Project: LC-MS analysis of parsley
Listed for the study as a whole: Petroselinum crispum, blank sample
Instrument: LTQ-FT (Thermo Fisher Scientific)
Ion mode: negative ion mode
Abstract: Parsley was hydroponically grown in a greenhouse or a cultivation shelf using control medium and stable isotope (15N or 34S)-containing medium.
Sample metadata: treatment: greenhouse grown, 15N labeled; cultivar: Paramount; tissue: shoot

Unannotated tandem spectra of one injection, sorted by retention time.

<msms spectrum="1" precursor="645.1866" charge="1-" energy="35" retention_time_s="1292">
<mz>585.3428 513.3221 567.1417 584.7222 453.2728 613.2886 603.2386 553.0488 512.7150 535.1356 524.9930 481.1647 601.1960 376.9746 463.3871 435.1105 498.9099 301.0336 471.2737 514.9777 412.0643 245.1320</mz>
<h>100 35 32 13 13 7 6 4 4 4 3 3 2 2 2 2 2 2 1 1 1 1</h>
</msms>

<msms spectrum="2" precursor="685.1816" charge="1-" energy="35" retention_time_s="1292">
<mz>668.2772 667.6108 626.2169 521.1591 522.0828 539.9597 303.0430 345.0176 216.9924 581.4303 583.8326 363.9195 462.3903 541.0367 321.0930 438.0245 556.2033 504.2269 582.3022 384.3640 346.0070 644.0493</mz>
<h>100 58 35 14 12 10 9 7 6 5 4 4 3 3 3 2 2 2 2 2 2 2</h>
</msms>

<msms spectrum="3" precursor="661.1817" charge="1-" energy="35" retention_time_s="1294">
<mz>629.2420 471.3044 585.3029 643.2198 513.1930 601.1181 567.1800 619.2197 453.1496 495.1192 611.0300 411.0937 587.2243 535.2700 569.2939 435.2145 617.3533 449.3212 429.2470 321.1205 317.0620 543.1694</mz>
<h>100 70 53 32 22 13 13 11 8 8 5 4 4 3 3 2 2 2 2 2 2 1</h>
</msms>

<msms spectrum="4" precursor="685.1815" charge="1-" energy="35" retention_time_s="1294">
<mz>667.2877 625.2446 521.0579 581.2613 666.6851 303.0767 539.0082 321.1346 363.0944 345.1085 437.0137 217.0103 284.9007 537.3276 549.0311 607.1236 493.1903</mz>
<h>100 33 26 21 13 10 10 9 5 4 4 4 3 3 1 1 1</h>
</msms>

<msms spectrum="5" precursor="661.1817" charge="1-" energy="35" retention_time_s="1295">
<mz>630.2833 472.3074 586.1810 471.4562 644.0994 514.0126 602.2972 620.0696 568.2277 612.2711 564.4398 615.8165 453.1443 495.1093 585.1465 584.4614 569.8174 631.0601 464.2250 618.4268 567.2084 499.9734</mz>
<h>100 84 56 31 29 16 15 14 10 6 5 5 5 4 4 3 3 3 3 3 3 3</h>
</msms>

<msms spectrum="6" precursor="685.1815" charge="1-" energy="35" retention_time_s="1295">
<mz>668.1954 626.0432 582.1111 522.0174 540.0539 437.8686 521.2669 346.1952 581.3893 556.3021 321.0040 321.8894 625.2048 303.7065 583.0667 644.3729 503.7148 498.0225 199.9922 610.2880 480.1970 364.0734</mz>
<h>100 37 20 14 12 8 7 6 4 4 3 3 2 2 2 2 2 1 1 1 1 1</h>
</msms>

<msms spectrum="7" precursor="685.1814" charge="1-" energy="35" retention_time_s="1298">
<mz>668.1870 626.1652 582.1361 667.1042 520.9921 581.2875 522.3212 625.3005 303.1907 321.1605 304.0520 504.2585 346.2042 649.6873 588.4180 658.8908 345.0284 540.0513 480.1607 594.5259 242.1014 518.4738</mz>
<h>100 31 30 17 14 14 13 13 12 8 5 5 4 3 3 3 3 2 2 2 2 1</h>
</msms>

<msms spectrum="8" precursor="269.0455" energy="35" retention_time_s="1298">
<mz>223.0465 225.0237 149.0919 227.1062 226.1175 201.1045 166.9113 151.0579 181.0259 132.9936 251.0858 224.1877 240.0341 238.9971 196.9695 184.9752 182.9220 169.1371 241.0378 107.0043 207.1098 209.2027</mz>
<h>100 73 22 17 16 16 16 15 6 6 5 5 4 4 3 3 3 3 3 3 2 2</h>
</msms>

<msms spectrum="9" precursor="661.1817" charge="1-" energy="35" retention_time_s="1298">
<mz>630.1426 471.3889 586.2797 644.2142 472.2728 514.1778 602.2060 629.1208 567.7576 585.4512 568.4019 615.8282 620.2180 496.0974 513.4332 643.1570 436.1514 535.9015 454.2700 482.2527 618.3834 318.1263</mz>
<h>100 47 42 39 39 21 16 12 10 10 10 10 8 7 7 5 5 5 5 4 3 3</h>
</msms>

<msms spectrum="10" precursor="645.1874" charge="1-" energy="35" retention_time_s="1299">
<mz>587.2051 605.1713 573.3867 529.3456 265.0567 555.2867 615.4105 629.1959 397.2456 415.1707 515.2903 283.0221 606.2296 455.4551 319.1106 559.1140 569.3908 511.1331 281.3119 305.1199 453.7683 472.9393</mz>
<h>100 72 30 21 20 19 19 19 18 18 15 14 12 9 7 6 6 5 5 5 4 4</h>
</msms>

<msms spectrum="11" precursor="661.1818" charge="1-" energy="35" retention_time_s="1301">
<mz>630.1406 586.2319 472.1600 471.2813 644.0096 602.1943 514.2215 453.9738 568.2001 620.2267 436.2835 411.0626 584.2285 631.2855 543.8360 435.3348 542.3087 564.3784 412.3534 585.1025 550.2510 508.3531</mz>
<h>100 43 36 24 20 10 9 9 8 7 6 6 5 4 4 4 4 3 3 3 3 3</h>
</msms>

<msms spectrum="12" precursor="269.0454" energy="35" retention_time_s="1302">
<mz>222.9391 225.2077 149.0469 201.1909 150.9699 133.0223 227.0705 226.1657 251.1281 183.1409 167.0060 240.9311 181.1288 159.0649 221.1988 196.0220 178.8777 250.1523 202.0695 163.0921 107.0698 190.9647</mz>
<h>100 40 21 18 15 10 10 9 8 8 6 6 5 3 2 2 2 1 1 1 1 1</h>
</msms>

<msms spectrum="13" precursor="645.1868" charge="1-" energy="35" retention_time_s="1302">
<mz>587.1899 605.2407 615.2624 415.2692 265.1890 573.3345 397.0585 569.3704 555.3005 493.1866 515.2359 468.9916 529.3278 628.9879 567.1108 537.3299 378.9879 549.1800 283.2636 304.0986 435.2009 287.0791</mz>
<h>100 81 78 26 24 14 12 12 10 8 8 7 6 5 5 5 4 4 4 4 4 4</h>
</msms>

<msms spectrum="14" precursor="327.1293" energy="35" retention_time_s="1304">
<mz>281.1448 191.0439 282.9290 309.2102</mz>
<h>100 4 3 1</h>
</msms>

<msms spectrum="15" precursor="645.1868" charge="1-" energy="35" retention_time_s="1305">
<mz>615.3253 587.3138 605.2703 415.2633 555.3183 264.9412 558.8015 573.0742 629.2186 602.8761 379.3694 397.1904 569.1693 381.0638 283.1421 435.1990 355.1061 291.3108 529.2957 329.1566 427.1046 322.2592</mz>
<h>100 99 90 59 31 19 18 17 17 15 14 13 12 10 8 8 8 7 7 7 6 6</h>
</msms>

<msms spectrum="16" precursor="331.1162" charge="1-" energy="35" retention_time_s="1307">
<mz>313.1360 301.0753 222.9843 151.1025</mz>
<h>100 3 1 1</h>
</msms>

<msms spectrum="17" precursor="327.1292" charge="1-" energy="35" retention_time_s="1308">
<mz>281.2188 191.0551 282.9219</mz>
<h>100 5 2</h>
</msms>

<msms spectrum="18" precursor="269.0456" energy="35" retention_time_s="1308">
<mz>222.9749 225.0786 167.1428 149.0072 151.0585 251.1182 227.0031 201.1597 183.0519 226.1585 224.2348 197.1662 158.9937 169.1434 133.1196 241.0535 117.0915 181.1091 184.8561 210.2412 207.2028 162.9075</mz>
<h>100 57 26 20 12 11 11 10 8 6 6 5 4 4 4 4 3 3 3 2 2 2</h>
</msms>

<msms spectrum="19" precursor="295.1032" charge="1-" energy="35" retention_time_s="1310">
<mz>133.0828 118.9956 88.9566 115.0045 100.9941 112.9477 251.0337 143.0937 248.9881 178.9557 277.1345 131.0728 87.0490 175.1224 97.0941 187.1066 236.8884 148.8600 84.9759 224.9208 235.1425 124.8836</mz>
<h>100 56 47 44 44 40 24 24 14 12 11 10 9 7 7 4 4 3 3 2 2 2</h>
</msms>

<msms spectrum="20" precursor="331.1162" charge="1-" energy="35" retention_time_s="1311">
<mz>313.1679 301.1964 151.0154</mz>
<h>100 2 1</h>
</msms>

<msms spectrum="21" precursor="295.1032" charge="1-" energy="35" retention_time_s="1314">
<mz>133.0198 114.9030 118.9659 113.0662 100.9816 88.9247 251.1472 143.0007 160.9882 178.9852 249.0089 130.9409 175.1606 277.2365 87.0205 94.9574 163.1002 235.2170 97.0306 211.1817 222.9889 107.0654</mz>
<h>100 54 45 37 35 27 22 19 10 10 9 8 6 4 4 4 3 3 3 3 2 2</h>
</msms>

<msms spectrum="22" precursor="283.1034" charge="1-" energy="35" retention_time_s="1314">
<mz>237.1119 268.0879 239.0045 249.1538 265.2589 255.2894 102.9533</mz>
<h>100 18 3 2 2 1 1</h>
</msms>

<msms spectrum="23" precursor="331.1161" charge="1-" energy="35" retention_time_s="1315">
<mz>313.1230 301.2242 151.0563</mz>
<h>100 2 2</h>
</msms>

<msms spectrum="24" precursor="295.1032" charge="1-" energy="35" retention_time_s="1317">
<mz>133.0155 115.0510 112.8900 118.9383 100.9846 88.9147 251.0910 143.0368 277.0785 131.0217 249.0584 160.8306 175.0307 97.0580 211.0391 148.9530 203.1952 223.0239 98.9660 87.0058 179.0267 267.2007</mz>
<h>100 48 41 40 37 29 26 16 15 12 10 9 6 5 5 4 3 3 3 3 2 2</h>
</msms>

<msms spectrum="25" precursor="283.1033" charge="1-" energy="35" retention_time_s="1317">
<mz>237.0146 268.1142 239.1025 249.1878 265.0737</mz>
<h>100 14 2 2 1</h>
</msms>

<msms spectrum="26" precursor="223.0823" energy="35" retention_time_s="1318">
<mz>137.0116 163.0481 177.0095 205.1202 160.9935 135.0114 74.9178 179.0553 85.0470 195.0092 208.1821</mz>
<h>100 98 6 6 5 4 3 2 1 1 1</h>
</msms>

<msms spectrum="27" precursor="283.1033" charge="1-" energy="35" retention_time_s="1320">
<mz>237.0689 268.1012 239.1043 265.2555</mz>
<h>100 11 3 2</h>
</msms>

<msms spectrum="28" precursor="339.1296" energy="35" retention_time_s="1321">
<mz>207.1423 293.0573 279.0493 203.0072 161.0603 321.1016 295.2082 232.9196 140.9503 158.9702 211.0504 277.1365 241.0436 191.2086 101.0248 149.0959 296.1665 281.1790 307.3620 248.7491 267.2284</mz>
<h>100 37 10 8 8 5 5 5 3 3 3 3 3 2 2 2 2 2 2 1 1</h>
</msms>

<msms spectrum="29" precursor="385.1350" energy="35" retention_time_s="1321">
<mz>339.2166 295.2400 181.1919 203.1512 340.9442 198.9808 348.9638 325.2529 252.8724 310.8829 176.9463 357.3172 281.1047 315.0795 365.2563 221.1378 205.2493 278.9108 164.1553</mz>
<h>100 5 4 4 3 3 3 2 2 1 1 1 1 1 1 1 1 1 1</h>
</msms>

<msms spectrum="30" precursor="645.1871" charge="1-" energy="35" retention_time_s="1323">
<mz>585.2041 513.2044 567.3135 453.2579 603.3266 613.3226 435.0991 402.9724 359.0001 599.7049 381.2278 580.8522 463.3354 553.3931 627.3943 560.7543 559.0056 542.9893 598.9964 481.4774 470.7552 543.6164</mz>
<h>100 49 31 18 17 10 8 6 5 5 3 3 3 2 2 2 2 2 2 1 1 1</h>
</msms>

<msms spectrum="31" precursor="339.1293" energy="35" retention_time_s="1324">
<mz>207.1432 293.1880 279.2006 295.2146 232.9556 320.9312 161.0816 241.1285 255.1616 101.0806 223.1911 309.1163 115.0643 311.3832 296.1062 203.1630 217.2356 143.0722 247.1662 312.2773 183.2135 323.1667</mz>
<h>100 24 16 11 8 6 4 3 3 3 3 2 2 2 2 2 2 2 2 2 1 1</h>
</msms>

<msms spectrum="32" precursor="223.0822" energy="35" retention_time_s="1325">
<mz>163.0316 136.8963 204.9642 160.9806 75.0381 134.9754 177.0684 179.0259 195.0343 84.9522 100.9407 96.9297 124.9331</mz>
<h>100 83 6 5 5 5 3 3 1 1 1 1 1</h>
</msms>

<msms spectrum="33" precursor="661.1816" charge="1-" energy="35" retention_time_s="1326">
<mz>629.2028 471.2563 585.2026 643.2532 513.2109 601.2944 619.2849 495.3526 567.2823 435.2253 453.2740 569.1684 620.5060 525.5728 611.3377 411.1896 549.0814 393.1557 429.1542 420.9677 531.4641 363.0865</mz>
<h>100 76 55 32 27 14 14 13 13 5 4 4 3 3 3 2 2 2 2 2 2 2</h>
</msms>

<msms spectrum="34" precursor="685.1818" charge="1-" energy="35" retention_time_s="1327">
<mz>667.2333 521.2475 581.2078 625.0682 539.1916 363.0115 321.1990 303.0571 344.8146 216.8183 527.1134 495.0771 641.2381</mz>
<h>100 24 18 12 11 6 5 5 4 2 2 2 1</h>
</msms>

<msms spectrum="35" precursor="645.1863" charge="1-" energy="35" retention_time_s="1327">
<mz>585.2003 567.2029 513.1829 603.3052 613.2469 453.2191 435.1440 627.1848 525.3247 471.1223 535.2103 463.0674 402.9222 555.3016 341.1470 253.1443 359.3167 417.3000 546.9153 473.0250 317.0496 465.1940</mz>
<h>100 47 34 10 6 6 5 4 4 4 3 3 2 2 2 2 2 1 1 1 1 1</h>
</msms>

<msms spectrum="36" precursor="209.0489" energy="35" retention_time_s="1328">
<mz>136.9505 191.1042 74.9602 121.0262 163.0719 86.9354 129.0654 147.0180 159.0217 181.1728 119.0356 164.9468 103.0115 85.0531 111.0775</mz>
<h>100 35 13 10 9 8 7 5 4 3 3 2 2 2 1</h>
</msms>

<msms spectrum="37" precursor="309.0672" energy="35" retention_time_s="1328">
<mz>275.1656 257.1674 129.0302 291.0721 147.0858 179.1206 187.1348 144.9820 263.0112 180.9684 265.1118 160.9759 100.9971 218.9817 198.9402 215.1446 249.1242 273.1753 281.1391 200.8476 213.2574 233.2543</mz>
<h>100 77 65 60 41 17 15 12 11 11 8 8 4 3 3 3 3 3 3 2 2 2</h>
</msms>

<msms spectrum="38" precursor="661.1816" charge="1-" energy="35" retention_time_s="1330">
<mz>629.2590 471.2606 585.2005 513.1508 643.2487 601.3463 453.1123 495.2035 619.1429 567.2641 411.1893 569.0971 611.3333 587.0159 617.4266 402.9966 381.1954 525.1659 435.1325 279.0948 535.1011 377.2108</mz>
<h>100 65 38 23 22 11 8 8 8 7 5 4 3 3 3 2 2 2 1 1 1 1</h>
</msms>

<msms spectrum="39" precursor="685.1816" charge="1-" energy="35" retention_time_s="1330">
<mz>667.1556 581.1285 625.2266 521.1928 321.0920 344.9695 539.1404 303.2068 363.0543 437.2346 643.2030 537.3708 538.5375 216.9250 495.2812 497.3160</mz>
<h>100 24 18 17 10 8 7 6 3 2 2 2 1 1 1 1</h>
</msms>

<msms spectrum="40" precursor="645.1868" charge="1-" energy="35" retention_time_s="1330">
<mz>585.1384 513.0948 567.2724 453.2269 603.3483 525.1830 435.2894 481.3970 381.1339 471.0067 626.6762 302.7227 343.1985 421.0199 593.4426 231.1715</mz>
<h>100 29 17 11 8 5 5 4 2 2 2 2 1 1 1 1</h>
</msms>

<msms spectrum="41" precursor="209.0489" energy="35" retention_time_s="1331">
<mz>136.9259 191.0207 74.8728 121.0196 86.9750 129.0199 162.9766 181.0328 147.0370 164.9748 158.9748 103.0156 119.0271</mz>
<h>100 32 14 13 9 8 6 5 5 5 4 2 1</h>
</msms>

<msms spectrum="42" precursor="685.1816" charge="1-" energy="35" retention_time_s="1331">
<mz>668.2388 582.0008 667.2514 626.2972 522.2478 540.0790 304.0562 624.3348 322.1010 259.1057 215.1715 621.9960 552.0500 524.3242 462.3892 441.9844 493.3528 495.0339 497.1834 468.3771</mz>
<h>100 22 15 14 11 9 9 6 5 2 2 2 2 1 1 1 1 1 1 1</h>
</msms>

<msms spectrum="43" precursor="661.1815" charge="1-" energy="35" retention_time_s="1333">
<mz>629.2321 471.2323 585.1982 643.2099 513.2808 567.1823 601.1862 619.2587 453.1477 495.1934 411.1575 435.2301 481.2346 617.1301 549.5313 543.1404 393.0557 317.2636 531.0905 611.3860 586.3269 630.2857</mz>
<h>100 69 41 22 19 15 13 12 8 6 5 2 2 2 2 2 2 2 2 2 2 2</h>
</msms>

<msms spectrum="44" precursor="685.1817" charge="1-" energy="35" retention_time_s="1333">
<mz>667.1224 625.1680 581.2029 345.1061 539.1468 521.1420 363.0007 321.1411 303.0220 342.9616 643.0024 517.1281 596.3342 609.0767 555.1079</mz>
<h>100 19 13 13 11 10 5 5 4 3 3 3 2 1 1</h>
</msms>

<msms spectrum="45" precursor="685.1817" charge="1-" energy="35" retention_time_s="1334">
<mz>668.3690 667.7662 582.3444 626.1391 521.2025 303.0730 345.9843 539.7320 321.3053 644.0343 522.1585 625.4399 217.0041 438.4099 479.4216 581.0141 364.1314 641.2686 437.2295 511.9988 537.4566 555.8630</mz>
<h>100 48 29 14 13 11 11 9 8 8 7 7 5 5 5 4 3 3 2 2 2 2</h>
</msms>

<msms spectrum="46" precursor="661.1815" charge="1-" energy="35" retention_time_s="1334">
<mz>630.2173 472.2218 586.0381 471.1324 644.4016 643.7242 568.1937 629.0681 620.3777 619.7591 514.1440 631.1890 602.3881 513.4709 412.2414 453.7579 349.9742 328.8759 279.1598 583.2579 631.9153 549.2401</mz>
<h>100 67 40 37 19 16 12 12 10 9 8 8 7 6 5 3 3 3 3 3 3 3</h>
</msms>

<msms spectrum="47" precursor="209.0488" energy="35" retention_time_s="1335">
<mz>136.9872 191.0823 74.9321 121.0433 86.9266 147.0078 163.0244 129.0383 181.1068 165.1921 158.9980 84.9895 119.0185</mz>
<h>100 27 16 12 10 6 6 5 4 2 1 1 1</h>
</msms>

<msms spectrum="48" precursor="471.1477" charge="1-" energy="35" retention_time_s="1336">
<mz>341.1807 387.0103 425.0438 383.0966 424.3429 309.1707 263.1096 295.1607 453.2296 380.7227 179.0272 297.0438 339.0766 426.5214 234.9178 349.3773 233.1218 291.2664 212.9864 397.0513 266.9105 395.3207</mz>
<h>100 48 45 11 8 8 7 3 3 3 2 2 2 2 2 2 2 1 1 1 1 1</h>
</msms>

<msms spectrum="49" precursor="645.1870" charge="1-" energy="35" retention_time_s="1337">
<mz>587.2699 615.2371 605.3064 515.2623 397.2840 343.0021 415.1368 555.3365 629.1303 557.2126 624.5095 529.4750 603.0583 265.2844 537.1309 511.2023 283.2692 381.0795 585.3867 377.2837 495.3875 493.2332</mz>
<h>100 94 82 22 18 18 17 17 15 12 12 11 9 9 7 7 6 6 6 5 5 4</h>
</msms>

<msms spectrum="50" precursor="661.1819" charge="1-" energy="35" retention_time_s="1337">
<mz>630.3169 472.2811 586.3419 471.2301 513.9315 644.3951 496.2405 513.1497 612.0934 620.3031 394.3056 430.4353 629.2433 602.2690 567.2365 511.8924 495.1274 536.1238 318.1223 515.2657 280.2441 526.3414</mz>
<h>100 50 30 18 14 13 10 9 8 7 6 5 4 3 3 2 2 2 2 2 2 2</h>
</msms>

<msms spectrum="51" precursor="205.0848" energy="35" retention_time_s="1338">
<mz>186.9942 159.0641 141.0989 143.0683 163.0060 169.0998 125.0950 145.1006 115.0831 160.9365 129.0778</mz>
<h>100 52 8 5 5 4 4 4 3 2 1</h>
</msms>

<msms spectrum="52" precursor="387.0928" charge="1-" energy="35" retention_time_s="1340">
<mz>341.1935 224.9630 153.0870 267.0734 197.0887 138.0559 327.2037 163.0063 122.9309 368.9846 314.9991 194.9155</mz>
<h>100 42 32 11 11 5 2 2 2 1 1 1</h>
</msms>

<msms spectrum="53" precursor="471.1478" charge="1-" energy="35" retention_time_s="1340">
<mz>341.0950 387.1237 425.0457 435.3739 309.2266 144.9597 295.1729 382.9891 191.1461 384.4608 262.8468 221.0979 179.0607</mz>
<h>100 47 45 6 3 3 3 3 2 2 2 1 1</h>
</msms>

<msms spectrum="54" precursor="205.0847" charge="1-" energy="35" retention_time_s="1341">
<mz>187.0496 159.0334 141.0977 169.0538 145.0746 163.1577 143.0766 124.9629 115.0700 161.0087 129.0203</mz>
<h>100 52 6 5 4 3 3 2 2 2 1</h>
</msms>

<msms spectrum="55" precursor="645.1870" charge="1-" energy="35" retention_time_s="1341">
<mz>587.1923 605.2578 615.2725 515.1725 415.1450 265.1988 283.0838 573.4897 397.1967 427.0723 511.0422 305.2318 485.1587 629.4861 436.9754 537.2692 227.2322 421.4043 600.9378 517.4785 214.9110 493.4706</mz>
<h>100 93 28 28 28 23 13 12 12 8 8 8 7 6 6 5 5 5 4 3 3 3</h>
</msms>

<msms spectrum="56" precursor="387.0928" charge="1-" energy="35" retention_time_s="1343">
<mz>341.2105 225.0494 153.0839 267.0356 197.0939 138.0215 122.9737 326.9516 315.2384 369.0768 194.9770</mz>
<h>100 38 32 17 14 5 4 2 1 1 1</h>
</msms>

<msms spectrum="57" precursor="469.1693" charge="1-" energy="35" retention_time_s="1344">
<mz>341.0933 425.0005 386.8945 309.0805 379.3908 223.1234 453.2148 219.1513 337.3886 349.1591 263.0477 245.1414 393.3507 321.2689 327.1256 205.2167 359.3174 357.1086 435.5260 286.8691</mz>
<h>100 38 22 8 6 5 4 4 3 3 3 2 2 2 1 1 1 1 1 1</h>
</msms>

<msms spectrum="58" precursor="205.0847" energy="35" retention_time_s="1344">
<mz>186.9979 159.0418 141.0334 169.0702 163.1061 145.1111 143.1488 125.0005 161.0204 115.0784 101.0882</mz>
<h>100 52 7 5 4 4 3 2 2 2 1</h>
</msms>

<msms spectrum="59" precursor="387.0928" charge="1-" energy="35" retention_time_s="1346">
<mz>341.1512 225.0287 152.9809 267.0123 197.0751 122.9669 138.0190 369.0572 327.0696 182.1992 359.1228 239.1226</mz>
<h>100 48 40 20 14 5 5 4 2 1 1 1</h>
</msms>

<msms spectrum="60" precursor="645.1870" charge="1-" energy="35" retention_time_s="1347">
<mz>605.2573 587.2487 415.3350 615.3015 265.1795 396.9812 555.2639 379.3627 560.2210 529.2855 479.2654 573.5065 441.0992 569.1715 517.0353 437.0833 597.3443 514.4484 333.1516 217.0669 443.3351 616.5794</mz>
<h>100 89 33 22 20 15 14 11 10 9 9 8 5 4 4 3 3 3 3 3 3 2</h>
</msms>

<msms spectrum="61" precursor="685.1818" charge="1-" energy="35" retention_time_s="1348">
<mz>668.1959 626.1533 363.4351 667.1174 582.0252 521.2621 522.1621 540.1102 580.8107 640.2092 346.2043 303.2161 642.1700 610.0823 364.1551 387.0560 494.0452 539.0659 438.0687 304.1978 322.1117 643.1132</mz>
<h>100 34 18 16 11 9 6 6 3 3 2 2 2 2 2 2 2 2 2 1 1 1</h>
</msms>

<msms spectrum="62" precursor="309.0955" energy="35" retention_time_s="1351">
<mz>128.9975 275.0977 257.1082 291.0702 147.0275 263.0818 213.0826 161.0320 187.1215 145.0970 179.0781 181.0706 101.0931 281.0787 219.0726 199.0965 233.1323 265.1284 201.1878 174.8497 217.9849 143.0302</mz>
<h>100 76 66 41 20 6 6 5 5 5 4 4 3 3 3 2 2 2 2 2 1 1</h>
</msms>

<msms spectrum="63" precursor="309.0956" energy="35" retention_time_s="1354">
<mz>129.0093 257.1043 275.0909 291.0828 146.9493 161.0391 179.0548 281.0019 145.0552 181.1669 263.0720 187.1524 213.1141 233.0439 101.0270 265.2642 249.2400 131.0864 225.0745 219.1169 189.2382</mz>
<h>100 81 70 58 21 16 9 8 7 6 5 4 4 3 2 2 2 2 1 1 1</h>
</msms>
